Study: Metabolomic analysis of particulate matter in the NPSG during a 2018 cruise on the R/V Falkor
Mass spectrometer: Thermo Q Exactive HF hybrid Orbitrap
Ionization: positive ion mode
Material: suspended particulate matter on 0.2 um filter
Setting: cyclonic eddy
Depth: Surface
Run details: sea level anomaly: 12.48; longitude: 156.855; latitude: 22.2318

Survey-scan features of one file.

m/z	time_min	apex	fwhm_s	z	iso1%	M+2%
281.174	6.42	5.2e4	9	-	-	-
256.154	6.42	5.1e4	11	-	-	-
201.025	6.43	1.2e5	14	-	-	-
464.286	6.43	5.9e4	13	-	-	-
105.045	6.45	6.7e4	18	-	-	-
237.112	6.45	6.2e4	20	-	-	-
87.056	6.45	5.9e4	38	-	-	-
192.123	6.45	5.6e4	7	-	-	-
492.280	6.45	4.6e4	10	-	-	-
244.093	6.46	1.3e5	16	-	-	-
235.133	6.46	6.0e4	13	-	-	-
218.102	6.49	6.5e4	18	-	-	-
75.100	6.49	5.8e4	38	-	-	-
177.058	6.51	7.6e4	13	-	-	-
122.071	6.51	6.7e4	23	-	-	-
243.159	6.51	6.6e4	37	-	-	-
113.071	6.51	6.4e4	9	-	-	-
234.077	6.51	6.1e4	21	-	-	-
73.532	6.51	6.0e4	7	-	-	-
340.197	6.51	5.6e4	6	-	-	-
260.186	6.51	5.2e4	12	-	-	-
158.081	6.52	2.6e5	30	-	-	-
292.212	6.52	5.3e4	8	-	-	-
107.049	6.52	5.3e4	7	-	-	-
127.050	6.55	7.7e4	41	-	-	-
281.138	6.55	6.5e4	15	-	-	-
313.000	6.55	6.0e4	7	-	-	-
103.087	6.57	7.5e4	36	-	-	-
188.092	6.58	6.7e4	24	-	-	-
96.089	6.61	6.1e4	17	-	-	-
143.107	6.61	6.1e4	19	-	-	-
221.084	6.63	1.6e5	20	-	-	-
141.054	6.63	6.2e4	4	-	-	-
96.045	6.63	5.8e4	6	-	-	-
300.181	6.64	7.3e4	39	-	-	-
135.102	6.64	7.2e4	36	-	-	-
205.122	6.64	6.3e4	7	-	-	-
243.159	6.67	6.5e4	10	-	-	-
303.106	6.67	6.4e4	7	-	-	-
141.066	6.67	6.0e4	8	-	-	-
267.121	6.67	5.6e4	12	-	-	-
213.109	6.69	2.6e5	16	-	-	-
174.112	6.69	2.6e5	102	-	-	-
135.030	6.69	2.4e5	16	-	-	-
176.092	6.69	1.8e5	21	-	-	-
325.088	6.69	1.7e5	13	-	-	-
328.085	6.69	1.3e5	11	-	-	-
216.107	6.69	1.1e5	19	-	-	-
198.113	6.69	1.1e5	35	-	-	-
110.035	6.69	9.8e4	14	-	-	-
156.051	6.69	9.7e4	14	-	-	-
362.181	6.69	7.9e4	9	-	-	-
190.013	6.69	6.9e4	13	-	-	-
159.065	6.69	6.6e4	24	-	-	-
259.077	6.69	6.6e4	7	-	-	-
388.233	6.69	6.5e4	19	-	-	-
222.149	6.69	6.4e4	12	-	-	-
215.065	6.69	6.3e4	8	-	-	-
203.091	6.69	6.3e4	10	-	-	-
142.086	6.69	5.8e4	7	-	-	-
126.041	6.69	5.6e4	16	-	-	-
182.118	6.69	5.6e4	14	-	-	-
284.149	6.71	6.2e4	18	-	-	-
243.207	6.71	5.0e4	5	-	-	-
75.100	6.71	5.0e4	6	-	-	-
344.207	6.72	6.0e4	6	-	-	-
146.081	6.74	2.4e5	74	-	-	-
256.079	6.74	1.8e5	14	-	-	-
153.041	6.74	1.1e5	17	-	-	-
494.296	6.74	6.5e4	8	-	-	-
299.185	6.74	6.4e4	55	-	-	-
319.195	6.74	6.3e4	22	-	-	-
167.118	6.74	5.9e4	7	-	-	-
167.143	6.74	5.1e4	11	-	-	-
165.051	6.75	7.9e4	25	-	-	-
317.159	6.75	7.4e4	9	-	-	-
190.107	6.78	2.5e5	216	-	-	-
138.028	6.78	1.2e5	27	-	-	-
183.113	6.78	8.1e4	321	-	-	-
88.040	6.78	7.7e4	57	-	-	-
244.118	6.78	7.4e4	69	-	-	-
105.074	6.78	6.2e4	33	-	-	-
214.107	6.80	7.7e4	118	-	-	-
169.069	6.80	7.4e4	128	-	-	-
124.038	6.80	7.1e4	9	-	-	-
182.067	6.80	6.3e4	14	-	-	-
188.092	6.80	4.9e4	6	-	-	-
131.118	6.81	2.2e5	441	-	-	-
182.077	6.83	1.0e5	108	-	-	-
402.249	6.83	6.7e4	31	-	-	-
341.158	6.83	6.5e4	21	-	-	-
406.207	6.83	5.8e4	5	-	-	-
184.097	6.84	7.1e4	78	-	-	-
157.170	6.84	6.9e4	8	-	-	-
84.012	6.84	6.7e4	12	-	-	-
140.021	6.86	9.6e4	132	-	-	-
331.175	6.86	6.9e4	72	-	-	-
230.175	6.86	6.4e4	20	-	-	-
244.191	6.86	6.3e4	19	-	-	-
258.170	6.86	6.1e4	18	-	-	-
127.112	6.87	6.7e4	17	-	-	-
322.222	6.87	6.0e4	19	-	-	-
141.054	6.87	6.0e4	25	-	-	-
243.159	6.87	5.7e4	13	-	-	-
103.051	6.89	7.6e4	23	-	-	-
151.035	6.89	6.5e4	85	-	-	-
137.984	6.90	6.7e4	21	-	-	-
130.050	6.90	6.3e4	34	-	-	-
271.190	6.90	6.1e4	27	-	-	-
238.093	6.90	6.0e4	15	-	-	-
168.102	6.92	1.9e5	55	-	-	-
206.139	6.92	1.2e5	27	-	-	-
169.050	6.92	1.0e5	177	-	-	-
75.100	6.92	7.1e4	86	-	-	-
73.077	6.92	6.0e4	11	-	-	-
189.123	6.93	1.4e5	18	-	-	-
122.032	6.95	2.2e5	14	-	-	-
124.031	6.95	6.1e4	9	-	-	-
84.081	6.96	6.5e4	31	-	-	-
338.181	6.98	7.1e4	22	-	-	-
354.212	6.98	6.7e4	14	-	-	-
269.011	6.98	6.2e4	21	-	-	-
85.029	6.99	9.8e4	43	-	-	-
159.117	6.99	7.6e4	28	-	-	-
124.038	6.99	7.6e4	81	-	-	-
388.233	6.99	7.2e4	14	-	-	-
289.164	6.99	6.9e4	16	-	-	-
329.196	6.99	6.2e4	9	-	-	-
144.085	7.01	1.0e5	16	-	-	-
414.162	7.01	8.9e4	18	-	-	-
143.067	7.01	8.8e4	69	-	-	-
313.000	7.01	8.4e4	73	-	-	-
230.175	7.01	6.1e4	5	-	-	-
358.222	7.01	6.0e4	4	-	-	-
237.987	7.01	5.8e4	5	-	-	-
87.056	7.01	5.8e4	38	-	-	-
105.045	7.01	5.6e4	11	-	-	-
163.033	7.02	8.3e4	63	-	-	-
125.130	7.02	7.9e4	13	-	-	-
354.051	7.02	7.0e4	15	-	-	-
173.081	7.02	6.9e4	33	-	-	-
283.116	7.02	6.5e4	34	-	-	-
161.133	7.02	5.8e4	12	-	-	-
396.037	7.02	5.6e4	5	-	-	-
318.228	7.02	5.3e4	9	-	-	-
278.211	7.02	5.3e4	6	-	-	-
96.089	7.02	5.2e4	9	-	-	-
228.135	7.04	9.9e4	14	-	-	-
123.085	7.04	9.6e4	15	-	-	-
239.021	7.04	9.3e4	24	-	-	-
185.154	7.04	6.9e4	64	-	-	-
402.249	7.04	5.5e4	12	-	-	-
237.112	7.04	5.5e4	11	-	-	-
188.092	7.04	5.1e4	7	-	-	-
232.118	7.05	6.4e4	77	-	-	-
152.082	7.05	6.1e4	76	-	-	-
153.127	7.07	7.1e4	62	-	-	-
268.154	7.07	6.2e4	44	-	-	-
137.060	7.11	6.8e4	68	-	-	-
454.265	7.11	6.4e4	10	-	-	-
381.230	7.11	6.1e4	9	-	-	-
338.181	7.11	5.5e4	6	-	-	-
341.158	7.11	5.4e4	8	-	-	-
116.118	7.11	5.3e4	9	-	-	-
198.124	7.13	1.3e5	15	-	-	-
194.085	7.13	1.2e5	92	-	-	-
103.956	7.13	8.8e4	223	-	-	-
167.118	7.13	6.4e4	36	-	-	-
289.164	7.13	6.2e4	15	-	-	-
122.105	7.13	6.0e4	5	-	-	-
244.191	7.13	5.8e4	4	-	-	-
313.044	7.13	4.5e4	8	-	-	-
63.064	7.14	1.7e5	452	-	-	-
158.154	7.14	1.6e5	141	-	-	-
237.911	7.14	7.8e4	25	-	-	-
335.189	7.14	7.1e4	64	-	-	-
126.091	7.14	6.5e4	35	-	-	-
142.054	7.14	6.3e4	22	-	-	-
247.166	7.14	5.3e4	5	-	-	-
111.067	7.14	5.1e4	9	-	-	-
183.028	7.16	1.8e5	89	-	-	-
213.112	7.16	1.5e5	78	-	-	-
225.021	7.16	1.2e5	46	-	-	-
199.041	7.16	1.1e5	47	-	-	-
155.982	7.16	8.8e4	53	-	-	-
90.055	7.16	8.3e4	143	-	-	-
126.041	7.16	7.1e4	80	-	-	-
344.207	7.16	6.7e4	23	-	-	-
149.060	7.16	5.9e4	12	-	-	-
324.165	7.16	5.6e4	25	-	-	-
184.105	7.16	5.5e4	26	-	-	-
205.122	7.16	5.4e4	13	-	-	-
95.061	7.19	1.6e5	490	-	-	-
267.121	7.19	6.2e4	20	-	-	-
147.092	7.19	6.1e4	16	-	-	-
357.191	7.19	5.4e4	8	-	-	-
188.092	7.20	6.0e4	13	-	-	-
200.092	7.22	5.1e4	15	-	-	-
317.160	7.22	4.9e4	12	-	-	-
73.077	7.23	7.1e4	56	-	-	-
113.071	7.23	6.2e4	43	-	-	-
119.069	7.23	5.8e4	11	-	-	-
414.162	7.25	5.4e4	8	-	-	-
123.117	7.26	2.0e5	73	-	-	-
227.091	7.26	5.8e4	10	-	-	-
271.190	7.26	5.5e4	26	-	-	-
156.079	7.28	9.9e4	14	-	-	-
216.123	7.28	8.8e4	143	-	-	-
204.159	7.28	5.8e4	12	-	-	-
244.191	7.28	5.7e4	54	-	-	-
230.175	7.28	4.9e4	12	-	-	-
343.175	7.29	5.5e4	5	-	-	-
84.045	7.29	5.0e4	7	-	-	-
404.228	7.32	5.3e4	5	-	-	-
265.143	7.32	4.9e4	10	-	-	-
197.081	7.32	4.6e4	9	-	-	-
142.086	7.34	6.9e4	66	-	-	-
127.112	7.34	5.9e4	26	-	-	-
142.123	7.34	4.3e4	5	-	-	-
218.102	7.35	7.1e4	75	-	-	-
391.284	7.35	6.4e4	10	-	-	-
147.080	7.35	5.7e4	6	-	-	-
283.283	7.35	4.9e4	23	-	-	-
237.148	7.37	1.0e5	76	-	-	-
140.071	7.37	7.1e4	67	-	-	-
112.087	7.37	6.3e4	20	-	-	-
247.166	7.37	5.5e4	39	-	-	-
237.112	7.37	5.4e4	25	-	-	-
267.122	7.37	5.4e4	14	-	-	-
198.112	7.38	6.9e4	53	-	-	-
344.206	7.38	6.1e4	9	-	-	-
102.067	7.38	5.5e4	9	-	-	-
167.143	7.40	6.1e4	59	-	-	-
112.040	7.40	5.3e4	13	-	-	-
138.027	7.42	6.1e4	29	-	-	-
264.180	7.42	5.6e4	11	-	-	-
196.097	7.43	1.3e5	81	-	-	-
192.123	7.43	8.3e4	17	-	-	-
114.987	7.43	8.0e4	20	-	-	-
366.051	7.43	5.7e4	9	-	-	-
237.159	7.43	5.4e4	14	-	-	-
288.144	7.43	4.9e4	8	-	-	-
110.072	7.45	2.0e5	96	-	-	-
145.050	7.45	1.9e5	17	-	-	-
285.904	7.45	1.8e5	27	-	-	-
202.966	7.45	1.2e5	32	-	-	-
299.884	7.45	7.9e4	32	-	-	-
399.755	7.45	7.2e4	25	-	-	-
242.946	7.45	5.1e4	13	-	-	-
258.170	7.45	4.6e4	8	-	-	-
200.933	7.46	1.2e5	34	-	-	-
116.985	7.46	8.8e4	19	-	-	-
373.095	7.49	1.1e5	15	-	-	-
164.101	7.49	8.4e4	23	-	-	-
243.159	7.49	5.4e4	16	-	-	-
229.978	7.51	2.2e5	33	-	-	-
397.757	7.51	1.1e5	26	-	-	-
202.931	7.51	9.6e4	37	-	-	-
76.103	7.51	8.5e4	16	-	-	-
245.991	7.51	8.3e4	25	-	-	-
177.131	7.51	6.1e4	8	-	-	-
119.069	7.51	5.7e4	9	-	-	-
173.117	7.51	4.6e4	24	-	-	-
242.880	7.52	8.0e4	26	-	-	-
339.833	7.52	7.5e4	20	-	-	-
395.759	7.52	7.0e4	17	-	-	-
169.127	7.52	6.5e4	14	-	-	-
173.081	7.52	6.0e4	36	-	-	-
116.118	7.52	5.9e4	19	-	-	-
84.081	7.52	5.6e4	12	-	-	-
167.067	7.52	5.3e4	10	-	-	-
147.080	7.52	5.2e4	5	-	-	-
169.097	7.54	5.0e4	10	-	-	-
71.050	7.54	4.4e4	9	-	-	-
228.981	7.55	1.8e5	33	-	-	-
204.964	7.55	1.3e5	30	-	-	-
184.133	7.55	6.5e4	22	-	-	-
139.086	7.55	5.7e4	33	-	-	-
289.164	7.55	5.5e4	26	-	-	-
124.112	7.55	4.8e4	16	-	-	-
225.079	7.57	1.9e5	20	-	-	-
154.072	7.57	1.5e5	14	-	-	-
330.191	7.57	6.2e4	14	-	-	-
149.060	7.57	5.1e4	26	-	-	-
126.103	7.57	4.7e4	8	-	-	-
341.831	7.58	8.3e4	22	-	-	-
138.066	7.58	4.5e4	9	-	-	-
246.097	7.60	2.2e5	20	-	-	-
281.909	7.60	1.4e5	26	-	-	-
243.993	7.60	7.7e4	23	-	-	-
187.108	7.60	5.6e4	5	-	-	-
161.132	7.60	5.2e4	5	-	-	-
404.228	7.60	5.1e4	10	-	-	-
220.118	7.61	6.8e4	49	-	-	-
143.011	7.61	5.9e4	26	-	-	-
233.915	7.61	5.9e4	9	-	-	-
165.063	7.61	5.7e4	15	-	-	-
203.092	7.61	5.0e4	22	-	-	-
434.238	7.64	5.5e4	22	-	-	-
278.211	7.64	5.4e4	11	-	-	-
143.048	7.66	2.4e5	108	-	-	-
285.971	7.66	7.4e4	28	-	-	-
416.177	7.66	6.4e4	12	-	-	-
242.946	7.66	5.7e4	11	-	-	-
267.122	7.66	5.7e4	5	-	-	-
126.895	7.66	5.2e4	6	-	-	-
448.254	7.66	4.9e4	13	-	-	-
284.149	7.66	4.7e4	16	-	-	-
347.887	7.66	4.5e4	7	-	-	-
235.913	7.66	4.4e4	11	-	-	-
145.105	7.67	2.3e5	17	-	-	-
283.973	7.67	6.0e4	13	-	-	-
151.035	7.67	5.9e4	21	-	-	-
288.862	7.67	5.4e4	18	-	-	-
126.091	7.67	5.1e4	24	-	-	-
310.186	7.67	5.0e4	11	-	-	-
198.089	7.67	4.4e4	5	-	-	-
155.982	7.69	6.2e4	24	-	-	-
271.116	7.70	5.6e4	33	-	-	-
317.159	7.70	4.4e4	8	-	-	-
357.165	7.72	9.8e4	36	-	-	-
105.045	7.72	5.9e4	36	-	-	-
228.131	7.72	5.3e4	6	-	-	-
227.091	7.72	5.2e4	9	-	-	-
124.897	7.72	4.1e4	13	-	-	-
157.097	7.74	8.9e4	16	-	-	-
259.154	7.74	5.8e4	15	-	-	-
271.190	7.74	5.2e4	11	-	-	-
83.015	7.75	5.9e4	59	-	-	-
100.025	7.77	1.7e5	81	-	-	-
134.081	7.77	1.5e5	43	-	-	-
88.040	7.77	6.0e4	43	-	-	-
344.207	7.77	5.7e4	13	-	-	-
167.118	7.77	5.5e4	10	-	-	-
243.159	7.77	4.8e4	13	-	-	-
143.107	7.77	4.5e4	16	-	-	-
87.056	7.77	4.4e4	12	-	-	-
177.058	7.78	2.2e5	16	-	-	-
142.052	7.78	2.0e5	110	-	-	-
303.155	7.78	1.3e5	16	-	-	-
251.985	7.78	7.0e4	29	-	-	-
175.112	7.78	7.0e4	38	-	-	-
244.944	7.78	6.8e4	36	-	-	-
300.181	7.78	6.4e4	23	-	-	-
182.094	7.78	5.7e4	8	-	-	-
165.064	7.78	5.3e4	21	-	-	-
290.269	7.78	5.2e4	11	-	-	-
96.045	7.78	4.7e4	12	-	-	-
264.180	7.80	5.1e4	5	-	-	-
257.102	7.81	4.6e4	13	-	-	-
125.045	7.83	8.6e4	117	-	-	-
283.283	7.83	6.0e4	24	-	-	-
127.112	7.83	5.3e4	19	-	-	-
172.133	7.84	1.2e5	35	-	-	-
102.128	7.84	1.1e5	180	-	-	-
176.092	7.84	8.7e4	25	-	-	-
119.069	7.84	5.5e4	14	-	-	-
357.191	7.84	5.5e4	11	-	-	-
116.002	7.84	4.9e4	16	-	-	-
165.051	7.86	1.3e5	67	-	-	-
190.144	7.86	6.7e4	12	-	-	-
102.067	7.86	6.4e4	31	-	-	-
130.050	7.86	5.7e4	25	-	-	-
157.029	7.86	5.6e4	20	-	-	-
84.081	7.86	5.4e4	26	-	-	-
237.112	7.86	4.9e4	23	-	-	-
228.131	7.89	4.1e4	8	-	-	-
134.106	7.90	1.2e5	18	-	-	-
117.102	7.90	5.5e4	18	-	-	-
107.050	7.90	4.7e4	5	-	-	-
346.186	7.92	5.6e4	18	-	-	-
448.254	7.92	4.4e4	5	-	-	-
223.977	7.93	2.4e5	383	-	-	-
112.040	7.93	6.2e4	26	-	-	-
241.003	7.93	4.8e4	14	-	-	-
173.117	7.95	5.0e4	8	-	-	-
167.068	7.95	4.9e4	4	-	-	-
113.071	7.95	4.8e4	21	-	-	-
198.997	7.96	1.2e5	32	-	-	-
182.024	7.98	5.8e4	25	-	-	-
167.047	7.98	5.1e4	15	-	-	-
97.040	7.98	5.0e4	32	-	-	-
183.113	7.98	4.7e4	12	-	-	-
289.164	7.98	4.6e4	13	-	-	-
284.149	7.98	4.5e4	6	-	-	-
198.040	7.98	4.2e4	8	-	-	-
94.546	7.99	2.3e5	125	-	-	-
237.959	7.99	1.8e5	44	-	-	-
111.039	7.99	6.3e4	32	-	-	-
229.154	7.99	6.1e4	13	-	-	-
278.211	7.99	5.2e4	10	-	-	-
264.181	7.99	4.8e4	6	-	-	-
330.191	7.99	4.7e4	15	-	-	-
313.143	7.99	4.1e4	8	-	-	-
178.123	8.01	1.5e5	52	-	-	-
148.043	8.01	1.0e5	14	-	-	-
168.052	8.01	8.2e4	15	-	-	-
118.123	8.01	7.9e4	102	-	-	-
255.934	8.01	6.8e4	14	-	-	-
800.966	8.01	6.6e4	28	-	-	-
